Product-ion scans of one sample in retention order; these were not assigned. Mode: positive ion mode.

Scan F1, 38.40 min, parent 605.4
idx|质荷比|相对强度
1|89.3|29
2|102.0|32
3|181.0|29
4|295.3|33
5|297.4|41
6|570.4|33
7|580.4|33
8|584.0|31
9|603.4|51
10|605.4|100

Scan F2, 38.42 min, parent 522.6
idx|质荷比|相对强度
1|52.6|27
2|104.1|25
3|109.4|29
4|184.1|100
5|195.9|31
6|271.3|27
7|289.2|28
8|306.8|33
9|522.3|50
10|522.6|73

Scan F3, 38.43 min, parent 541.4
idx|质荷比|相对强度
1|119.1|33
2|147.1|31
3|171.1|33
4|297.2|31
5|473.3|31
6|477.3|33
7|539.3|32
8|539.4|42
9|541.3|32
10|541.4|100

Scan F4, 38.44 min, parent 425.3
idx|质荷比|相对强度
1|52.7|9
2|99.4|10
3|148.9|8
4|284.5|10
5|332.3|8
6|350.1|8
7|417.4|11
8|423.4|8
9|425.2|14
10|425.3|100

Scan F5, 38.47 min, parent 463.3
idx|质荷比|相对强度
1|127.0|10
2|135.1|9
3|149.1|9
4|306.8|10
5|325.1|9
6|335.8|9
7|365.2|9
8|378.2|9
9|426.8|10
10|463.3|100

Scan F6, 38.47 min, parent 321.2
idx|质荷比|相对强度
1|91.0|36
2|152.1|46
3|153.1|40
4|157.1|47
5|261.1|38
6|291.2|42
7|319.2|85
8|319.3|40
9|321.1|67
10|321.2|100

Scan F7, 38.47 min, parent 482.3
idx|质荷比|相对强度
1|183.4|49
2|201.6|49
3|341.3|100
4|342.3|51
5|395.2|56
6|413.3|55
7|439.1|55
8|480.2|66
9|482.3|59
10|482.3|83

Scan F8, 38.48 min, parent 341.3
idx|质荷比|相对强度
1|50.3|29
2|135.0|39
3|150.0|44
4|297.3|33
5|301.1|31
6|305.3|31
7|339.2|31
8|339.2|41
9|341.3|100
10|341.3|28

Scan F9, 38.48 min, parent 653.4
idx|质荷比|相对强度
1|184.1|63
2|201.1|31
3|355.3|27
4|396.9|38
5|577.5|28
6|650.4|51
7|650.5|27
8|651.4|33
9|651.9|30
10|653.4|100

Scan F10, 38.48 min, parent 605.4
idx|质荷比|相对强度
1|104.1|33
2|184.1|35
3|282.3|35
4|345.2|37
5|391.1|33
6|489.0|33
7|544.3|38
8|603.3|61
9|603.4|100
10|605.4|87

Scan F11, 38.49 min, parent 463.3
idx|质荷比|相对强度
1|98.0|16
2|127.0|15
3|219.1|16
4|221.1|17
5|237.1|14
6|413.7|16
7|460.3|26
8|460.8|26
9|463.3|100
10|463.4|30

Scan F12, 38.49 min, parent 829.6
idx|质荷比|相对强度
1|66.9|32
2|147.0|76
3|184.1|100
4|645.5|67
5|757.6|55
6|758.6|50
7|769.5|35
8|770.6|29
9|784.8|28
10|829.6|81

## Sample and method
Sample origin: Mus musculus
Acquired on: maXis
Study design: Mass spectrometry of mouse samples from a maternal immune stimulation model of autism. Samples cover feces, intestine, cecum, brain and serum, plus plant feed and control runs.
Material: intestine
Dataset: Autism MIA mouse model 20140808
